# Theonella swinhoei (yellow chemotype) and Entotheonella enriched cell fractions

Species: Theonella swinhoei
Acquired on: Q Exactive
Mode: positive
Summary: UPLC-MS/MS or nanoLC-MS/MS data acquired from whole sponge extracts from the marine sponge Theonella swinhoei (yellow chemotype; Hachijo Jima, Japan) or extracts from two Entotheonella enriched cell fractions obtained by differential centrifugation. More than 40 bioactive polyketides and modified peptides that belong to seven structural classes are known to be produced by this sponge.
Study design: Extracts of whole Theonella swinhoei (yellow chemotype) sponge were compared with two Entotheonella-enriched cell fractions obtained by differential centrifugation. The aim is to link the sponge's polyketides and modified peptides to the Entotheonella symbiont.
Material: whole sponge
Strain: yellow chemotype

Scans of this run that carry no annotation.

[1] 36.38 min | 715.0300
m/z:
157.1223,159.1377,173.1173,175.1330,176.1361,227.2004,233.1747,234.1779,251.1860,283.2629,284.2657,291.2164,299.0611,308.1426,309.2263,310.1585,311.1631,313.2739,314.2762,329.1766,330.1803,347.1879,359.0283,367.2681,433.1524,447.2913,563.3743,679.4610
height:
36,12,7,99,9,62,43,8,5,100,22,13,11,7,6,28,13,43,9,39,9,16,7,8,12,6,5,6

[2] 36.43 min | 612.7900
m/z:
128.1073,133.0859,135.1169,149.1323,157.1222,163.1479,167.0554,175.1329,227.2004,228.2042,233.1746,239.0944,247.2419,248.2450,265.2523,282.2788,283.2625,284.2655,284.2945,285.0094,286.0096,287.0067,299.0612,300.0639,313.2731,355.0690,356.0707,357.0682
height:
6,11,15,12,27,9,6,46,100,15,19,10,30,7,23,45,9,8,11,30,11,8,24,7,11,24,12,9

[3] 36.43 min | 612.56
m/z:
133.0860,135.1168,149.1323,157.1223,163.1481,167.0555,175.1329,227.2004,228.2039,233.1745,239.0945,240.0947,247.2420,265.2513,282.2787,283.2626,284.2676,285.0091,286.0096,287.0064,299.0614,300.0622,301.0596,313.2724,355.0697,356.0704,357.0676,418.9958
height:
11,13,12,25,8,9,46,100,17,16,24,7,30,17,46,9,11,56,21,15,34,12,9,12,57,20,19,7

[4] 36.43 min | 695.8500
m/z:
149.0235,157.1223,171.1380,172.1410,175.1329,176.1365,199.1694,227.2004,228.2037,233.1745,283.2629,285.0096,299.0610,300.0618,307.2617,309.2784,310.2813,325.2726,353.2655,355.0690,359.0292,365.2682,367.2444,413.2652,416.1467,447.2924,621.4179,679.4616
height:
6,14,77,8,34,4,15,98,14,17,100,6,15,4,6,40,9,4,7,6,4,8,3,11,7,3,4,4

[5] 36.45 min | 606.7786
m/z:
133.0860,143.1069,151.0157,157.1222,159.1381,169.0259,171.1379,172.1413,174.9918,175.1329,176.1361,177.1124,199.1692,200.1726,225.0425,227.2004,228.2037,233.1745,239.0948,283.2628,299.0615,309.2784,310.2816,325.2721,362.1378,416.1453,550.2576,590.3953
height:
28,13,6,28,6,8,100,10,9,46,7,6,46,6,8,90,12,15,7,82,18,52,10,7,6,6,21,6

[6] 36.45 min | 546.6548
m/z:
157.1223,159.1379,169.0265,171.1381,173.0713,173.1174,174.0717,175.1329,176.1362,199.1679,203.0935,227.2005,228.2050,233.1746,234.1773,251.1856,260.1346,264.0656,291.2161,304.0970,309.2259,309.2796,313.2734,329.1771,362.1385,363.1422,420.1803,426.7956
height:
36,8,2,31,4,3,3,100,10,2,3,41,5,40,6,4,3,3,7,3,6,17,4,3,10,3,2,3

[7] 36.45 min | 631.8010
m/z:
133.0860,149.0234,157.1224,159.1381,173.1170,175.1329,176.1361,227.2003,228.2042,233.1747,234.1784,251.1850,282.2790,285.0089,287.0071,291.2172,299.0615,300.0614,302.2455,304.2610,309.2265,313.2727,353.2659,355.0691,357.0670,359.0277,367.2698,442.7382
height:
19,10,44,10,5,100,12,12,9,37,6,6,11,9,5,6,22,6,9,16,7,14,65,12,6,6,7,6

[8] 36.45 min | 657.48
m/z:
149.0233,157.1223,159.1379,175.1330,176.1365,195.0841,227.2003,228.2038,233.1745,285.0091,291.2163,299.0613,300.0616,307.2625,313.2733,355.0697,358.1955,359.0275,389.1586,390.1661,416.1458,429.2327,430.2246,462.1892,553.3855,612.4557,613.4572,614.4598
height:
28,27,6,64,6,20,100,18,25,11,6,29,7,8,7,8,14,6,13,8,6,26,16,9,7,30,15,7

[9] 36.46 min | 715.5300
m/z:
149.0231,157.1225,159.1380,175.1329,176.1362,227.2005,228.2036,233.1749,234.1783,240.0806,254.0966,283.2628,284.2664,285.0086,291.2163,299.0621,307.2627,308.1424,310.1586,311.1638,313.2735,314.2764,329.1769,330.1808,347.1874,355.0700,367.2694,433.1505
height:
5,30,8,73,8,60,6,33,6,6,6,100,24,7,8,18,6,10,29,9,45,11,40,8,16,6,5,8

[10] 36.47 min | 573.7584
m/z:
125.0001,133.0861,142.0509,151.0155,157.1223,159.1379,169.0260,174.0724,175.1329,176.1361,177.1120,195.0422,202.0920,213.0526,233.1747,257.0782,264.0652,299.0616,304.0966,305.1024,313.2743,318.9196,355.0700,362.1373,363.1436,420.1827,442.7370,559.4363
height:
38,46,10,22,48,9,30,8,100,9,13,8,11,9,36,8,29,20,18,11,16,12,9,24,11,12,12,19

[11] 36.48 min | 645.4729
m/z:
135.0808,135.1169,149.0240,157.1223,159.1181,159.1386,169.0265,173.0602,175.1330,176.1364,195.2433,202.0925,227.2002,232.1134,233.1754,245.0964,264.0656,285.0108,299.0624,300.0619,307.2640,313.2740,330.6868,359.0290,362.1402,469.7239,525.1389,556.2248
height:
3,5,8,59,4,10,5,4,100,9,4,5,5,5,34,4,10,8,41,7,8,5,5,5,10,7,6,5

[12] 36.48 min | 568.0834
m/z:
118.0949,123.1168,133.0861,157.1223,173.0718,175.1330,176.1360,211.9708,227.2005,228.2041,233.1743,264.0659,283.2625,284.2660,284.2949,304.0971,305.1025,311.2934,313.2730,362.1377,368.3523,369.3550,407.8176,425.8255,426.8296,481.8152,548.4205,566.4307
height:
10,13,13,35,10,76,8,9,100,17,27,11,12,14,11,10,9,16,8,18,59,17,10,12,12,11,10,22

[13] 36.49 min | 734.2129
m/z:
157.1224,158.1258,159.1379,173.1172,175.1329,176.1363,184.0731,233.1747,234.1779,251.1840,285.0106,291.2164,299.0612,307.2630,309.2285,313.2735,349.2583,355.0709,359.0275,367.2679,389.2502,403.2790,425.3107,447.2938,505.3323,563.3769,621.4177,679.4606
height:
36,5,9,6,100,10,8,48,6,6,4,12,10,4,6,4,5,7,3,8,4,7,5,7,7,7,8,8

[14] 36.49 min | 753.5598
m/z:
157.1224,159.1380,173.1174,175.1330,176.1365,184.9510,227.2009,233.1748,234.1781,251.1850,264.0646,283.2631,285.0089,291.2164,299.0614,300.0609,307.2625,309.2272,313.2736,355.0692,359.0295,367.2677,447.2916,505.3333,563.3737,621.4188,679.4622,737.5063
height:
42,10,7,100,10,9,9,54,7,6,6,8,10,11,26,6,10,8,17,12,7,8,7,8,6,8,6,9

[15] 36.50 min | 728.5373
m/z:
157.1223,158.1255,159.1379,173.1174,175.1329,176.1364,215.1641,231.1590,233.1747,234.1777,251.1846,291.2156,299.0627,309.2274,349.2568,367.2676
height:
41,4,8,6,100,9,4,4,41,7,6,11,4,8,2,5

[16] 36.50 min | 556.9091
m/z:
157.1223,159.1377,160.0608,173.0717,175.1330,176.1363,223.0632,224.0641,225.0423,225.0613,226.0429,231.1132,233.1746,264.0647,285.0098,286.0090,287.0076,291.2159,299.0612,300.0620,301.0585,304.0981,355.0699,356.0703,357.0677,358.0658,362.1408,420.1823
height:
33,8,22,5,100,10,32,18,16,5,9,5,34,11,28,23,21,10,25,19,14,5,35,52,42,10,13,10

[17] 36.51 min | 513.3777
m/z:
149.0234,157.1223,169.0262,171.1380,174.0723,175.1329,176.1364,184.0730,213.0524,227.2006,233.1743,256.2637,257.0774,264.0648,301.1046,304.0971,305.1028,313.2730,336.8022,347.1404,362.1381,381.7986,403.2030,439.3961,442.7383,459.2662,466.4149,511.4087
height:
9,23,7,6,5,55,6,6,5,8,20,5,5,6,5,7,5,7,6,33,7,5,100,9,6,17,14,30

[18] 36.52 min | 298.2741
m/z:
55.0551,57.0707,67.0550,69.0706,71.0863,81.0705,83.0861,85.1018,89.0603,93.0704,95.0861,97.0654,97.1017,100.0761,107.0859,109.1016,111.0808,111.1172,119.0859,121.1015,123.1171,133.1013,135.1169,137.1325,147.1167,149.1325,161.1325,163.1481
height:
28,54,45,97,48,90,89,28,20,23,100,15,78,14,28,61,17,31,17,36,36,25,33,16,19,20,16,15

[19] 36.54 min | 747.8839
m/z:
157.1224,158.1258,159.1379,173.1172,175.1330,176.1368,184.0737,227.2006,233.1748,234.1786,251.1842,291.2166,292.2197,299.0603,300.0623,309.2266,313.2737,349.2581,355.0696,367.2685,425.3093,447.2905,679.4630
height:
40,5,11,5,100,11,3,4,45,7,4,9,2,6,2,5,5,2,2,7,2,4,2

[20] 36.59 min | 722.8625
m/z:
157.1223,158.1254,159.1375,171.1378,172.1415,173.1180,175.1330,176.1353,227.2004,233.1744,251.1850,252.8182,291.2153,299.0609,309.2775,367.2697,383.7987,611.1428
height:
44,3,11,26,3,4,100,4,29,29,3,3,4,4,6,4,3,3

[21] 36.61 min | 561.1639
m/z:
157.1222,159.1380,171.1379,173.1169,175.1329,176.1358,189.1018,190.0864,199.1683,233.1744,247.2416,251.1849,264.0644,265.2526,267.1486,282.2784,291.2162,295.1431,299.0611,304.0964,309.1600,309.2264,362.1384,480.8027,500.3171,548.8513,549.3528,559.4371
height:
32,8,6,5,100,9,17,6,8,35,19,6,5,14,6,32,7,12,5,6,10,7,9,5,5,18,16,45

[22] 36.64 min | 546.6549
m/z:
157.1224,159.1381,171.1377,173.1185,175.1328,176.1359,177.1121,195.0823,199.1687,202.0923,227.2002,228.2025,231.1130,233.1746,233.1966,234.1774,251.1835,264.0647,291.2152,304.0963,305.0989,309.2255,309.2785,310.1590,362.1382,421.1910,426.7994,528.3917
height:
31,4,24,3,100,9,2,2,3,2,38,7,2,37,3,3,3,4,8,4,3,4,22,4,9,2,5,2

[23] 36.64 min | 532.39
m/z:
157.1223,175.1329,176.1366,177.0883,193.1194,195.0838,225.0433,233.1744,239.0943,291.2165,294.1970,299.0618,310.1582,313.2718,347.1407,381.7993,403.2028,404.2080,411.3605,419.2027,423.1990,426.7995,459.2677,477.2096,502.4249,503.4294,505.2729,530.4045
height:
44,100,14,15,11,7,17,38,25,11,10,16,15,15,11,12,53,20,11,15,20,22,27,14,23,10,11,19

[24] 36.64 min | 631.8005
m/z:
133.0860,157.1224,159.1377,173.1172,175.1329,176.1362,225.0420,227.2000,228.2036,233.1749,234.1771,282.2789,285.0083,286.0089,287.0068,291.2153,299.0617,300.0609,309.2270,313.2730,314.2769,353.2637,355.0702,356.0702,357.0672,359.0276,361.0272,442.7381
height:
15,43,11,6,100,9,4,20,14,37,6,8,15,7,6,4,28,8,8,17,6,6,18,11,11,10,6,6

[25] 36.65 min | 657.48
m/z:
149.0233,157.1224,175.1329,176.1362,195.0838,227.2005,228.2037,233.1745,251.1843,264.0643,285.0089,299.0616,307.2625,313.2733,353.2650,355.0697,358.1960,389.1609,390.1648,416.1456,429.2334,430.2221,447.2935,462.1907,553.3840,612.4562,613.4589,614.4599
height:
29,29,61,7,23,100,23,30,6,7,8,28,7,6,6,8,11,14,6,7,26,15,6,9,11,68,39,13

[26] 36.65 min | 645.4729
m/z:
135.0794,149.0235,157.1224,159.1379,169.0259,173.0714,173.1183,174.0730,175.1329,176.1360,177.1123,193.1421,227.2006,233.1749,251.1855,264.0655,285.0082,299.0624,300.0598,301.0604,304.0963,307.2629,309.2267,313.2733,355.0719,362.1382,399.1108,525.2628
height:
3,29,52,6,6,4,4,3,100,6,4,3,4,28,3,18,8,29,4,4,6,4,4,7,5,15,4,4

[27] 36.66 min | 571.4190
m/z:
159.1378,169.0260,173.0720,174.0723,175.1330,176.1361,177.1122,202.0922,203.0933,213.0527,227.2005,228.2038,231.1137,233.1746,257.0782,264.0653,291.2146,299.0612,304.0966,305.1042,313.2732,362.1388,363.1429,368.3521,369.3558,420.1812,421.1868,537.2731
height:
7,23,15,11,100,8,12,9,8,10,35,7,11,36,10,21,8,9,19,10,9,28,12,8,14,12,7,8

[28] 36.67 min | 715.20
m/z:
157.1223,175.1329,227.2005,233.1743,283.2629,284.2662,285.2689,299.0610,310.1583,311.1647,313.2736,314.2758,329.1774,347.1873
height:
4,12,13,5,100,22,2,3,5,2,9,2,7,3

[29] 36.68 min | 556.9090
m/z:
157.1224,158.1263,159.1379,160.0605,173.0717,175.1329,176.1367,223.0630,224.0641,225.0421,227.0403,233.1749,264.0649,285.0086,286.0096,287.0064,291.2171,299.0610,300.0617,301.0585,304.0968,309.2293,355.0697,356.0705,357.0702,362.1401,389.1588,420.1847
height:
33,3,5,25,8,100,11,10,4,4,3,27,5,10,4,4,3,11,9,4,7,4,12,14,14,10,3,4

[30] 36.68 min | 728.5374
m/z:
157.1223,158.1261,159.1382,173.1174,175.1329,176.1364,215.1641,233.1749,234.1780,251.1839,291.2160,299.0616,309.2264,349.2587,359.0296,367.2671
height:
38,2,11,7,100,10,3,43,5,5,6,3,7,5,2,3

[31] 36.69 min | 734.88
m/z:
157.1224,158.1255,159.1380,173.1177,175.1329,176.1363,184.0733,233.1747,234.1784,251.1850,285.0100,291.2164,299.0616,309.2276,349.2579,353.2678,355.0692,367.2686,389.2497,403.2812,404.2853,405.2953,425.3111,447.2924,505.3328,563.3764,621.4213,679.4627
height:
40,4,10,6,100,8,9,44,7,7,7,9,14,8,4,4,7,10,5,12,6,6,6,6,5,8,8,7

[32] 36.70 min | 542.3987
m/z:
157.1224,159.1378,169.0257,173.1166,173.8029,175.1331,176.1360,195.0407,213.0530,227.1999,228.2032,231.0611,233.1754,257.9094,291.2164,299.0612,336.9071,341.0618,362.8413,381.7955
height:
33,5,5,6,4,100,6,4,4,46,9,4,33,4,8,8,5,4,5,5

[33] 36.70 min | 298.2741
m/z:
55.0551,57.0707,67.0550,69.0707,71.0863,81.0705,83.0861,85.1018,89.0603,93.0705,95.0861,97.0653,97.1017,100.0762,107.0859,109.1016,111.0809,111.1171,114.0917,119.0859,121.1014,123.1170,133.1013,135.1169,147.1169,149.1324,161.1324,163.1480
height:
24,53,39,85,46,82,84,25,18,23,100,20,76,15,26,59,16,30,15,14,33,32,21,30,18,21,16,14

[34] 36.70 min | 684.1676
m/z:
149.0231,157.1221,175.1332,176.1361,195.0843,227.1999,233.1744,239.0953,285.0088,299.0620,353.2661,354.2694,355.0695,355.2730,359.0283,360.0283,416.1446,424.4070,457.2628,560.8346
height:
3,15,34,3,3,7,8,3,3,4,100,20,3,2,16,3,2,2,7,2

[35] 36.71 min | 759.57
m/z:
157.1223,167.0553,173.0720,175.1329,184.0730,202.0927,225.0428,227.2004,228.2039,231.1138,233.1747,264.0648,283.2631,284.2659,285.0086,299.0614,300.0616,304.0958,307.2619,313.2733,329.1772,355.0696,359.0286,362.1384,363.1425,420.1798,421.1865,559.4379
height:
38,11,9,100,11,11,9,84,9,13,42,18,74,15,19,70,22,15,13,25,13,13,26,26,11,9,9,9

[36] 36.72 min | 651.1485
m/z:
149.0228,157.1224,159.1381,171.1379,172.1412,175.1328,176.1359,184.0730,199.1693,227.2005,228.2032,233.1747,283.2629,285.0098,291.2164,299.0613,307.2613,309.2249,309.2784,310.2815,313.2748,320.2557,323.1657,325.2721,355.0691,359.0276,367.2669,518.4224
height:
3,24,5,56,6,55,5,3,9,65,7,22,100,6,5,10,4,3,37,7,7,8,3,5,7,4,3,4

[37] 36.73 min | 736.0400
m/z:
157.1223,159.1381,167.0339,173.1172,175.1330,176.1361,184.0734,227.2003,233.1744,234.1776,251.1853,285.0096,291.2161,299.0613,300.0612,307.2628,309.2273,313.2747,353.2649,355.0685,356.0699,359.0287,367.2668,403.2811,404.2824,405.2949,416.1469,429.2349
height:
44,11,35,7,100,8,19,8,44,7,7,10,8,27,7,8,8,10,11,11,7,9,8,27,11,13,12,14

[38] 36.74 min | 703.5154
m/z:
157.1225,159.1387,175.1329,176.1368,181.9027,227.2002,233.1751,239.2381,285.0093,299.0621,300.0624,300.1853,308.9912,309.2271,313.2743,347.9275,416.1479,450.5187
height:
49,5,100,7,6,10,34,7,7,33,6,5,6,9,6,6,9,6

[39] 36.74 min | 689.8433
m/z:
149.0234,150.0267,157.1224,158.1256,159.1381,167.0339,173.1175,175.1330,176.1362,233.1745,234.1767,251.1854,285.0093,291.2166,299.0620,309.2273,313.2719,355.0695,359.0266,367.2691,413.2680
height:
100,10,25,3,5,19,3,63,7,25,3,4,5,5,9,5,5,5,3,3,4

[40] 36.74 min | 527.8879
m/z:
151.0159,157.1222,159.1379,164.0637,169.0261,173.0709,175.1329,176.1364,177.1118,211.9703,213.0525,213.9653,227.2005,233.1748,251.1847,257.0779,261.2195,264.0649,291.2172,299.0627,301.1044,304.0964,305.1037,309.2254,313.2735,345.1299,362.1387,422.8043
height:
19,40,5,4,34,5,100,10,11,20,13,10,34,33,4,5,5,13,5,4,6,6,5,4,13,5,6,14

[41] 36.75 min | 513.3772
m/z:
149.0234,157.1223,167.0337,169.0260,171.1376,175.1329,176.1367,177.1120,213.0523,227.2006,233.1743,256.2635,257.0788,264.0651,291.2157,309.2261,313.2737,336.8023,345.1303,347.1401,353.2669,362.1414,403.2030,439.3943,459.2656,466.4163,467.4199,511.4089
height:
24,18,5,9,5,50,4,7,5,6,19,5,6,5,4,5,10,6,5,30,5,6,100,8,18,10,4,31

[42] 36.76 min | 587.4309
m/z:
133.0860,149.0234,157.1223,159.1373,167.0929,173.0717,175.1327,179.0634,202.0928,227.2000,228.2028,233.1745,256.2631,257.2663,264.0647,299.0619,304.0956,304.2614,313.2740,362.1375,363.1405,411.3622,420.1820,421.1940,439.3899,440.3945,537.2827,575.0397
height:
18,6,36,5,39,7,63,25,7,21,16,8,100,20,20,7,15,5,13,16,7,18,7,5,25,6,5,6

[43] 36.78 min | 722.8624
m/z:
157.1222,159.1382,167.0331,171.1380,171.1789,175.1328,176.1363,182.9505,199.1683,227.2000,228.2031,233.1743,251.1861,299.0608,309.2258,309.2790,310.2823,484.5154,537.6277,577.9312
height:
51,9,5,38,4,100,12,5,6,67,7,34,5,10,6,38,8,6,7,6

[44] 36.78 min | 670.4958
m/z:
149.0234,149.0438,157.1225,159.1380,167.0340,167.0550,175.1329,176.1361,225.0422,227.2004,233.1747,256.2636,283.2629,284.2664,285.0091,285.2691,286.0094,291.2161,299.0614,300.0619,307.2626,313.2732,355.0697,356.0720,359.0280,360.0286,361.0264,429.2328
height:
79,3,12,3,11,3,29,2,3,26,12,3,100,22,7,2,3,2,9,4,2,3,8,4,8,6,7,5

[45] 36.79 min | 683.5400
m/z:
157.1224,175.1330,195.0836,227.2011,233.1749,285.0100,299.0615,353.2660,354.2691,355.0695,355.2703,359.0287,457.2626
height:
10,24,2,4,6,2,5,100,26,3,2,10,4

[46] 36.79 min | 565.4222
m/z:
157.1222,171.1379,175.1329,176.1364,189.1022,199.1693,227.2004,233.1746,235.9768,247.2419,265.2523,282.2790,283.2619,284.2659,284.2951,291.2159,309.2787,407.8159,425.8271,426.8336,443.8378,481.8162,482.8178,548.4218,559.4363,560.4400,563.4194,565.4189
height:
20,49,75,8,9,28,100,35,8,19,13,31,83,16,18,9,24,11,25,8,9,28,10,12,15,15,9,18

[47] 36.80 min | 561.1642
m/z:
157.1222,159.1381,163.1485,171.1379,173.1173,175.1329,176.1363,189.1024,190.0860,199.1692,233.1746,234.1773,247.2417,251.1847,265.2527,267.1482,282.2789,291.2165,295.1426,299.0615,309.1585,309.2281,367.2684,413.2665,447.2910,548.8506,549.3509,559.4380
height:
34,7,5,22,5,100,11,11,5,31,43,6,22,5,17,6,43,9,9,3,5,5,5,11,5,22,8,34

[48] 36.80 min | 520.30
m/z:
117.0913,125.0001,133.0860,149.0448,167.0554,169.0259,177.0733,195.0838,223.0633,225.0428,239.0931,245.0629,281.0506,283.2629,285.0939,299.0614,300.0619,301.0592,309.2779,326.2237,344.9760,345.9765,346.9741,357.1878,358.1900,359.0283,505.2763,520.3004
height:
5,5,10,12,24,4,5,15,9,11,6,6,6,20,6,86,26,14,5,16,19,7,5,17,4,9,5,100

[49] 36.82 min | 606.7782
m/z:
133.0860,143.1068,149.0236,157.1224,159.1379,167.0553,169.0262,171.1379,172.1411,174.9920,175.1331,177.1119,199.1691,225.0427,227.2004,228.2037,233.1749,239.0945,264.0656,283.2631,299.0611,300.0596,309.2784,310.2820,325.2725,353.2681,473.1252
height:
15,3,4,15,3,2,6,50,3,6,29,2,13,10,61,9,7,10,3,100,11,3,43,9,3,2,2

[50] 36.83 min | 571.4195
m/z:
159.1373,172.9457,175.1330,176.1361,227.2000,233.1748,251.1854,252.1465,255.1034,264.0653,291.2135,299.0609,304.0983,311.2958,347.9312,362.1382,369.3555,425.3098,468.8567
height:
5,3,100,8,15,28,5,3,4,6,4,7,4,3,3,6,4,3,4

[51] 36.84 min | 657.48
m/z:
149.0232,157.1224,175.1329,195.0837,227.2004,228.2033,233.1750,283.2624,284.2660,285.0098,285.2697,299.0614,307.2624,313.2730,325.2714,355.0690,358.1947,389.1604,390.1660,416.1454,429.2330,430.2296,431.2250,462.1879,553.3815,612.4557,613.4601,614.4572
height:
22,22,51,23,100,17,19,17,15,10,12,23,9,7,10,10,14,11,10,7,31,13,7,10,6,31,16,7
